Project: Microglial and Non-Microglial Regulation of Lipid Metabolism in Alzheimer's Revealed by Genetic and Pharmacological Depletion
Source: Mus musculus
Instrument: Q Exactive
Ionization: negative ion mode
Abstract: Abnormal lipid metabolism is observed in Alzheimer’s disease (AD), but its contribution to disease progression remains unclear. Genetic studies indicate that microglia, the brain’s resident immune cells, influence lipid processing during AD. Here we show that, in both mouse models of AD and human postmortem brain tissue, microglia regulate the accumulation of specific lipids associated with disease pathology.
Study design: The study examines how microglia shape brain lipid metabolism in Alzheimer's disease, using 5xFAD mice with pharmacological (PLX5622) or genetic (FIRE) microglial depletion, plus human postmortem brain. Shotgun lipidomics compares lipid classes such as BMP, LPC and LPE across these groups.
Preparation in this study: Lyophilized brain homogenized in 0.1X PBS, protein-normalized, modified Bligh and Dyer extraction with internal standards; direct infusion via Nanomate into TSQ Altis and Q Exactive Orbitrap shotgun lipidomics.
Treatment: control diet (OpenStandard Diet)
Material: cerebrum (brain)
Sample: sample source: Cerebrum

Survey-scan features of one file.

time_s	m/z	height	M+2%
4	701.511	4.9e4	-
4	918.833	4.7e4	-
4	708.937	4.7e4	-
4	699.949	4.7e4	-
4	901.427	4.7e4	-
4	865.933	4.6e4	-
4	970.941	4.5e4	-
4	780.950	4.5e4	-
4	765.940	4.5e4	-
4	701.439	4.4e4	-
4	915.931	4.4e4	-
4	844.946	4.4e4	-
4	599.449	4.4e4	-
4	909.425	4.3e4	-
4	581.966	4.3e4	-
4	772.948	4.3e4	-
4	836.943	4.3e4	-
4	794.949	4.2e4	-
4	865.501	4.2e4	-
4	822.945	4.1e4	-
4	616.957	4.1e4	-
4	641.954	4.0e4	-
4	802.958	3.9e4	-
4	583.952	3.8e4	-
4	804.954	3.7e4	-
4	824.543	3.6e4	-
4	706.957	3.6e4	-
4	640.967	3.5e4	-
4	756.954	3.5e4	-
4	694.955	3.3e4	-
4	968.425	3.3e4	-
4	576.447	3.3e4	-
4	934.424	3.1e4	-
4	998.926	3.0e4	-
4	590.970	3.0e4	-
4	992.417	2.9e4	-
4	841.927	2.9e4	-
4	578.273	2.9e4	-
4	752.961	2.8e4	-
4	673.954	2.7e4	-
4	754.958	2.6e4	-
4	881.517	2.6e4	-
4	873.929	2.5e4	-
4	856.948	2.4e4	-
4	882.932	2.4e4	-
4	647.957	2.3e4	-
4	703.299	2.3e4	-
6	716.942	1.4e4	-
6	631.962	9.8e3	-
6	569.250	8.0e3	-
7	984.922	1.0e4	-
7	675.951	1.0e4	-
7	887.609	7.0e3	-
8	850.522	3.0e4	-
8	902.546	9.2e3	-
8	965.927	7.4e3	-
8	861.594	5.7e3	-
8	594.455	5.5e3	-
9	780.528	8.9e3	-
9	683.937	6.1e3	-
9	666.951	6.4e3	-
11	739.002	1.9e4	-
11	560.958	5.5e3	-
11	648.944	5.0e3	-
11	570.963	5.0e3	-
11	550.947	4.4e3	-
14	832.547	2.0e4	-
14	804.537	1.9e4	-
14	692.412	1.1e4	-
14	862.605	6.5e4	-
14	726.369	6.2e4	-
14	727.507	6.1e4	-
14	747.515	6.1e4	-
14	863.562	5.9e4	-
14	832.511	5.8e4	-
14	882.527	5.7e4	-
14	673.479	5.7e4	-
14	701.510	5.6e4	-
14	744.480	5.4e4	-
14	724.484	5.3e4	-
14	806.544	5.0e4	32
14	892.616	4.8e4	-
14	628.369	4.7e4	-
14	736.483	4.7e4	-
14	748.483	4.6e4	-
14	848.541	4.6e4	-
14	602.317	4.2e4	-
14	909.547	4.1e4	-
14	686.474	3.8e4	-
14	860.590	3.8e4	-
14	886.604	3.5e4	-
14	735.476	3.4e4	-
14	881.516	3.4e4	-
14	865.500	3.2e4	-
14	766.537	3.0e4	-
14	824.543	2.9e4	-
14	814.559	2.9e4	-
14	876.621	2.9e4	-
14	756.380	2.8e4	-
14	723.476	2.7e4	-
14	747.477	2.6e4	-
14	723.495	2.5e4	-
14	878.495	2.5e4	-
14	592.404	2.5e4	-
14	822.538	2.4e4	-
14	784.484	2.4e4	-
14	809.515	2.3e4	-
14	772.484	2.2e4	-
14	842.588	2.1e4	-
14	797.531	2.1e4	-
14	844.605	2.0e4	-
14	808.511	2.0e4	-
14	806.495	2.0e4	-
14	850.568	1.8e4	-
14	876.585	1.8e4	-
14	820.511	1.7e4	-
14	909.424	1.7e4	-
14	712.483	1.6e4	-
14	861.547	1.5e4	-
14	721.500	1.4e4	-
14	769.500	1.4e4	-
14	976.421	1.4e4	-
14	773.531	1.3e4	-
14	650.401	1.3e4	-
14	870.620	1.3e4	-
14	841.933	1.3e4	-
14	984.418	1.2e4	-
14	699.494	1.2e4	-
14	804.516	1.1e4	-
14	734.969	1.1e4	-
14	802.558	9.7e3	-
14	922.920	8.8e3	-
14	784.547	7.7e3	-
14	625.455	6.0e3	-
14	573.958	5.9e3	-
15	749.491	6.0e4	-
15	737.491	5.9e4	-
15	773.491	3.3e4	-
15	760.985	3.1e4	-
15	713.492	2.4e4	-
15	759.477	1.5e4	-
15	710.468	1.4e4	-
15	775.546	1.4e4	-
17	616.001	8.6e2	-
18	615.981	7.5e2	-
18	615.990	7.9e2	-
18	615.976	7.8e2	-
20	615.955	9.6e2	-
20	615.965	8.3e2	-
22	615.935	8.6e2	-
24	615.925	8.1e2	-
25	615.915	9.4e2	-
26	607.227	6.7e4	-
26	579.280	6.3e4	-
26	621.356	6.2e4	-
26	556.041	5.6e4	-
26	594.963	5.1e4	-
26	553.210	4.4e4	-
26	557.204	2.2e4	-
26	851.430	2.2e4	-
27	599.956	3.6e4	-
27	627.452	3.5e4	-
27	575.947	3.4e4	-
27	555.207	3.4e4	-
27	602.453	3.1e4	-
27	706.938	2.9e4	-
27	707.946	2.8e4	-
27	874.938	2.7e4	-
27	657.949	2.6e4	-
27	561.171	2.2e4	-
27	733.935	1.8e4	-
27	820.853	6.9e4	-
27	700.938	6.8e4	-
27	786.850	6.1e4	-
27	660.447	5.2e4	-
27	840.935	4.5e4	-
27	560.453	4.5e4	-
27	808.931	4.3e4	-
27	693.444	3.9e4	-
27	593.449	3.8e4	-
27	780.950	3.7e4	-
27	824.941	3.6e4	-
27	806.933	3.5e4	-
27	730.953	3.4e4	-
27	735.442	3.3e4	-
27	632.951	3.3e4	-
27	606.963	3.2e4	-
27	559.174	3.1e4	-
27	569.251	2.8e4	-
27	810.944	2.7e4	-
27	682.948	2.6e4	-
27	556.966	2.6e4	-
27	607.952	2.5e4	-
27	918.834	2.4e4	-
27	618.952	2.4e4	-
27	924.933	2.4e4	-
27	572.961	2.1e4	-
27	722.951	2.0e4	-
27	676.441	1.9e4	-
27	857.934	1.7e4	-
